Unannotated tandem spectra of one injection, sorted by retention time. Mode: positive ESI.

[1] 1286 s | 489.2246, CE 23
228.969 <8>; 377.187 <13>; 433.250 <10>; 489.224 <1000>

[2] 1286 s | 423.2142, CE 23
76.942 <6>; 89.060 <11>; 98.859 <5>; 112.052 <7>; 139.928 <7>; 272.303 <5>; 363.790 <21>; 381.800 <15>; 423.214 <1000>

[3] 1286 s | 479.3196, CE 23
134.968 <933>; 306.020 <940>; 389.810 <1000>; 421.053 <962>

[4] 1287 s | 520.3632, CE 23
67.050 <855>; 72.938 <861>; 143.866 <980>; 284.911 <1000>; 301.727 <895>; 307.125 <877>; 347.153 <800>; 463.566 <957>

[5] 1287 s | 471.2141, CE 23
60.014 <17>; 67.999 <13>; 75.918 <15>; 105.888 <14>; 116.049 <14>; 186.164 <14>; 218.870 <15>; 228.961 <26>; 228.973 <27>; 236.734 <14>; 379.787 <15>; 405.321 <14>; 418.267 <14>; 471.214 <1000>

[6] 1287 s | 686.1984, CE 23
109.058 <67>; 202.089 <94>; 215.070 <64>; 221.084 <113>; 225.044 <74>; 228.960 <78>; 341.019 <109>; 343.014 <92>; 355.070 <385>; 356.072 <164>; 357.068 <468>; 359.029 <210>; 360.030 <120>; 361.027 <175>; 429.088 <421>; 430.090 <342>; 431.086 <1000>; 686.201 <183>

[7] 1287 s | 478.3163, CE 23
78.981 <661>; 82.936 <660>; 102.084 <833>; 228.958 <1000>; 228.971 <875>; 353.928 <759>

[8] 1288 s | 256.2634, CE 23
256.263 <1000>

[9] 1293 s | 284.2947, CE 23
284.294 <1000>

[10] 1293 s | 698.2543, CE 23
79.951 <232>; 90.861 <224>; 102.128 <968>; 225.921 <224>; 239.094 <305>; 298.214 <227>; 369.123 <337>; 425.363 <280>; 453.396 <308>; 461.337 <234>; 481.424 <336>; 499.236 <292>; 508.047 <211>; 509.457 <1000>; 522.403 <214>; 537.488 <319>; 677.317 <290>

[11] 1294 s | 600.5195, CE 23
65.941 <758>; 67.937 <543>; 102.037 <586>; 105.036 <518>; 133.086 <1000>; 228.964 <672>; 376.279 <523>; 429.108 <607>; 469.700 <549>; 587.202 <625>

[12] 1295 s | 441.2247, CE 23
441.224 <1000>; 441.298 <44>

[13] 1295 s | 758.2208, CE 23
149.045 <166>; 167.056 <82>; 221.084 <248>; 225.043 <74>; 228.966 <113>; 239.095 <156>; 281.051 <490>; 295.103 <95>; 299.062 <1000>; 299.082 <64>; 341.019 <174>; 355.069 <393>; 359.029 <305>; 415.036 <430>; 429.088 <635>; 503.107 <601>; 536.741 <49>; 758.216 <140>

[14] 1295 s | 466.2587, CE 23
79.936 <349>; 134.948 <340>; 228.972 <1000>; 381.166 <633>; 403.975 <417>; 412.151 <363>

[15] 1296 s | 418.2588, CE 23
155.876 <768>; 180.971 <642>; 228.959 <899>; 228.971 <986>; 231.904 <752>; 302.369 <597>; 361.722 <660>; 392.740 <688>; 418.259 <1000>

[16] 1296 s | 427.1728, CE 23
60.049 <10>; 81.070 <27>; 112.024 <12>; 127.112 <14>; 155.143 <21>; 156.147 <15>; 228.958 <22>; 228.972 <27>; 337.706 <11>; 399.107 <13>; 414.861 <12>; 427.172 <1000>

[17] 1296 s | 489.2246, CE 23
202.066 <8>; 377.187 <12>; 400.983 <6>; 433.250 <14>; 489.224 <1000>

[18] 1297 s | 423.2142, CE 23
58.038 <6>; 59.926 <6>; 68.025 <6>; 89.060 <10>; 137.977 <7>; 191.965 <7>; 228.970 <12>; 265.070 <6>; 363.789 <27>; 364.792 <7>; 381.799 <14>; 423.214 <1000>

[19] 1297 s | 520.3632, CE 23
55.896 <738>; 65.956 <772>; 122.129 <849>; 235.923 <845>; 237.868 <861>; 284.910 <950>; 437.270 <1000>

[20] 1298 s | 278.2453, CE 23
114.054 <99>; 174.882 <95>; 202.089 <199>; 278.245 <1000>

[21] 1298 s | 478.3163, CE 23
60.968 <460>; 97.901 <447>; 137.076 <540>; 162.082 <448>; 228.969 <1000>; 433.188 <453>; 436.934 <616>

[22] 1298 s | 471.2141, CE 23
123.105 <13>; 228.969 <24>; 255.191 <13>; 272.141 <15>; 272.746 <13>; 471.214 <1000>

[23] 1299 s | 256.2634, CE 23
256.186 <8>; 256.263 <1000>

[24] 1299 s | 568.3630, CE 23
107.967 <109>; 114.857 <131>; 152.088 <116>; 202.089 <227>; 209.119 <107>; 335.356 <105>; 341.971 <114>; 483.271 <1000>; 484.272 <137>

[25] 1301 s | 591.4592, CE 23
202.089 <7>; 591.458 <1000>

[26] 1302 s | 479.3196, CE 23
51.910 <832>; 51.916 <851>; 120.849 <988>; 201.120 <895>; 386.431 <917>; 421.161 <1000>

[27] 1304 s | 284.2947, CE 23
284.294 <1000>

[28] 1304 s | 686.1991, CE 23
96.069 <78>; 221.085 <168>; 225.043 <96>; 228.965 <78>; 301.060 <90>; 341.017 <127>; 355.070 <346>; 356.070 <155>; 357.067 <355>; 359.029 <173>; 361.027 <262>; 396.418 <89>; 429.089 <442>; 430.089 <269>; 431.086 <1000>; 561.104 <82>; 591.926 <95>; 686.198 <155>

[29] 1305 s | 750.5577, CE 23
88.112 <1000>; 184.074 <89>; 202.089 <151>; 230.916 <85>; 301.015 <91>; 663.452 <182>

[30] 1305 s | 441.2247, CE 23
202.066 <5>; 441.224 <1000>

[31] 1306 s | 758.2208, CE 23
149.045 <195>; 167.056 <50>; 202.089 <105>; 216.155 <55>; 221.085 <216>; 225.043 <109>; 228.970 <98>; 239.095 <164>; 281.051 <470>; 295.103 <109>; 299.061 <1000>; 341.019 <191>; 355.070 <487>; 359.029 <358>; 415.036 <436>; 429.088 <635>; 503.107 <574>; 758.221 <90>

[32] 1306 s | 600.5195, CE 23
64.944 <506>; 67.029 <504>; 89.060 <926>; 228.969 <1000>; 259.269 <516>; 409.348 <447>; 415.254 <601>; 431.935 <474>; 452.017 <497>; 542.017 <582>; 542.082 <451>

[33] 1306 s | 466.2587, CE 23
97.897 <203>; 107.967 <252>; 143.138 <219>; 194.200 <207>; 202.078 <1000>; 228.960 <256>; 228.972 <417>; 379.832 <205>; 381.169 <340>

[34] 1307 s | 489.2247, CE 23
202.078 <20>; 228.962 <6>; 377.187 <13>; 433.250 <16>; 489.225 <1000>

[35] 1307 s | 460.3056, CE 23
72.944 <166>; 202.078 <1000>; 258.960 <157>; 460.306 <518>

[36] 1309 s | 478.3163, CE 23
66.932 <653>; 77.908 <676>; 92.074 <597>; 137.005 <844>; 138.099 <650>; 160.182 <641>; 228.962 <1000>

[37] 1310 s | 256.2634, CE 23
256.185 <11>; 256.263 <1000>

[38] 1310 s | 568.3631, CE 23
93.891 <297>; 187.809 <261>; 318.667 <277>; 483.272 <1000>

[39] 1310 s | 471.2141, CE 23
82.955 <16>; 133.086 <19>; 228.965 <20>; 261.728 <17>; 471.214 <1000>

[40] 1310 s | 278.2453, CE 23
52.040 <76>; 71.894 <70>; 117.025 <82>; 144.149 <77>; 176.063 <81>; 278.245 <1000>

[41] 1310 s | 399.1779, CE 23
134.118 <7>; 399.177 <1000>

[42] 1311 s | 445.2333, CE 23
105.006 <11>; 148.037 <11>; 180.922 <11>; 204.991 <12>; 228.967 <25>; 234.027 <12>; 235.082 <14>; 272.844 <12>; 349.810 <12>; 445.233 <1000>

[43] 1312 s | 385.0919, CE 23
139.994 <171>; 149.941 <173>; 228.958 <157>; 310.802 <168>; 385.091 <1000>

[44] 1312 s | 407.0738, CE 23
58.977 <915>; 59.892 <867>; 191.135 <1000>; 292.231 <993>; 378.790 <990>

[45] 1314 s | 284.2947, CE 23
284.295 <1000>

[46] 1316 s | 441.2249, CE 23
228.966 <9>; 441.224 <1000>

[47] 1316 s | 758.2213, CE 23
110.040 <56>; 149.045 <105>; 167.055 <74>; 221.084 <253>; 225.043 <115>; 239.095 <179>; 254.209 <54>; 281.051 <526>; 295.103 <103>; 299.062 <1000>; 341.019 <155>; 355.070 <512>; 359.029 <316>; 369.123 <63>; 415.037 <465>; 429.089 <625>; 503.108 <728>; 758.223 <85>

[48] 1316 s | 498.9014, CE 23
107.143 <62>; 133.086 <120>; 153.903 <57>; 202.089 <119>; 221.104 <74>; 226.952 <351>; 228.966 <131>; 239.113 <72>; 250.853 <78>; 281.959 <61>; 307.915 <65>; 327.202 <76>; 401.388 <70>; 431.772 <69>; 457.390 <191>; 475.400 <1000>; 481.374 <194>

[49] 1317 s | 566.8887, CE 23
79.977 <157>; 116.975 <150>; 170.850 <174>; 188.067 <196>; 226.952 <1000>; 228.968 <404>; 298.101 <164>; 307.149 <180>; 386.154 <184>; 480.019 <178>

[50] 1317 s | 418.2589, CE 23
53.903 <374>; 122.892 <397>; 228.964 <1000>; 391.284 <415>

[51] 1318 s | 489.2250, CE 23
228.968 <9>; 489.224 <1000>

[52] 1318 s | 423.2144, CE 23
89.060 <9>; 176.125 <6>; 225.753 <8>; 228.973 <8>; 274.993 <7>; 333.184 <7>; 363.789 <11>; 405.427 <8>; 423.214 <1000>

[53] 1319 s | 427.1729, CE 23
50.956 <22>; 82.987 <24>; 106.973 <23>; 136.111 <20>; 172.792 <23>; 268.083 <21>; 427.172 <1000>

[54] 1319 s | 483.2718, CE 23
84.022 <11>; 105.868 <9>; 106.071 <8>; 206.077 <10>; 228.964 <19>; 288.692 <12>; 483.271 <1000>

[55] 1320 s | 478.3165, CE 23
63.996 <496>; 174.162 <570>; 202.089 <1000>; 228.969 <792>; 280.888 <653>; 305.314 <540>; 355.072 <459>

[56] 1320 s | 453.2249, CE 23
81.070 <27>; 102.048 <30>; 116.959 <25>; 116.965 <25>; 155.143 <30>; 183.175 <36>; 190.940 <24>; 196.183 <29>; 228.963 <35>; 379.316 <31>; 453.225 <1000>

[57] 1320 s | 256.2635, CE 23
256.186 <11>; 256.263 <1000>

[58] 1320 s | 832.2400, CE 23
92.911 <63>; 131.041 <61>; 149.045 <63>; 202.089 <91>; 221.085 <109>; 225.042 <94>; 226.952 <75>; 239.095 <154>; 281.051 <141>; 299.063 <227>; 341.016 <67>; 355.069 <1000>; 359.027 <100>; 362.776 <68>; 368.981 <63>; 415.036 <107>; 424.897 <64>; 429.089 <134>

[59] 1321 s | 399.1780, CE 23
116.107 <6>; 381.355 <5>; 399.177 <1000>

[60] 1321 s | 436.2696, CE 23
122.850 <759>; 202.089 <1000>; 232.827 <659>; 337.773 <726>

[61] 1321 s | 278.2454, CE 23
84.025 <78>; 91.095 <68>; 96.982 <77>; 170.853 <79>; 228.965 <109>; 247.108 <75>; 278.245 <1000>

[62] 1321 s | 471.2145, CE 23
61.973 <20>; 87.084 <19>; 202.077 <102>; 203.081 <24>; 304.729 <21>; 405.322 <34>; 471.214 <1000>

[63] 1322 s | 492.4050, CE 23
57.951 <143>; 202.078 <1000>; 223.767 <164>; 228.968 <164>; 282.132 <172>; 301.227 <161>; 325.181 <150>; 377.799 <165>; 481.827 <165>; 483.197 <163>

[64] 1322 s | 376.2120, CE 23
202.078 <869>; 232.910 <135>; 347.360 <154>; 376.212 <1000>

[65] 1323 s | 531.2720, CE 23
88.999 <30>; 202.078 <187>; 228.967 <55>; 268.251 <26>; 269.808 <38>; 302.195 <27>; 313.168 <31>; 333.249 <30>; 410.074 <27>; 461.521 <32>; 531.272 <1000>

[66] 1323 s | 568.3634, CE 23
104.907 <176>; 143.890 <181>; 155.181 <210>; 194.954 <186>; 197.232 <181>; 202.077 <1000>; 228.970 <279>; 315.326 <209>; 326.069 <201>; 398.683 <220>; 412.365 <188>

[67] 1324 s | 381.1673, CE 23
168.790 <8>; 170.197 <9>; 177.182 <8>; 202.078 <46>; 228.971 <12>; 319.346 <8>; 381.167 <1000>

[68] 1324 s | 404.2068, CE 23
53.068 <208>; 103.986 <253>; 199.040 <195>; 200.864 <184>; 202.077 <1000>; 203.081 <206>; 208.918 <187>; 228.964 <512>; 240.798 <224>; 282.697 <204>; 302.214 <175>; 321.222 <177>; 362.022 <196>

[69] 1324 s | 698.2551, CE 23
89.901 <153>; 100.855 <136>; 113.015 <138>; 130.880 <147>; 202.078 <1000>; 228.969 <260>; 239.094 <356>; 245.913 <144>; 295.104 <281>; 369.124 <195>

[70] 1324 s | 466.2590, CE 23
80.877 <138>; 202.078 <1000>; 228.966 <192>; 260.303 <127>; 438.872 <152>

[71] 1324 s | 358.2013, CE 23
62.988 <376>; 71.881 <368>; 256.725 <397>; 314.096 <471>; 358.202 <1000>

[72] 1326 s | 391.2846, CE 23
52.400 <569>; 82.861 <600>; 89.905 <630>; 115.657 <550>; 168.422 <664>; 228.968 <1000>; 291.356 <700>

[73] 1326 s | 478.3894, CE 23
125.977 <515>; 228.960 <1000>; 228.972 <675>; 239.986 <551>; 275.079 <590>; 387.067 <587>

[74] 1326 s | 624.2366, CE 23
125.020 <801>; 221.084 <851>; 228.837 <839>; 236.062 <915>; 385.151 <1000>

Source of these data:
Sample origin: Homo sapiens
Mass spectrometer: Thermo Orbitrap Exploris 240
Preparation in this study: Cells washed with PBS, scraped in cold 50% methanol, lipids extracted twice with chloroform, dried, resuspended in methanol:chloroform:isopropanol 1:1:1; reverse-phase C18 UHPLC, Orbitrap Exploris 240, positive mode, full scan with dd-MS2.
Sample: time: 72 hours post infection; treatment: mock infection; material: cultured fibroblast cells; strain: HFF-hTERT fibroblasts; chromatography: Reversed phase; Phenomenex Kinetex C18 (100 x 2.1mm,2.6um)
Dataset: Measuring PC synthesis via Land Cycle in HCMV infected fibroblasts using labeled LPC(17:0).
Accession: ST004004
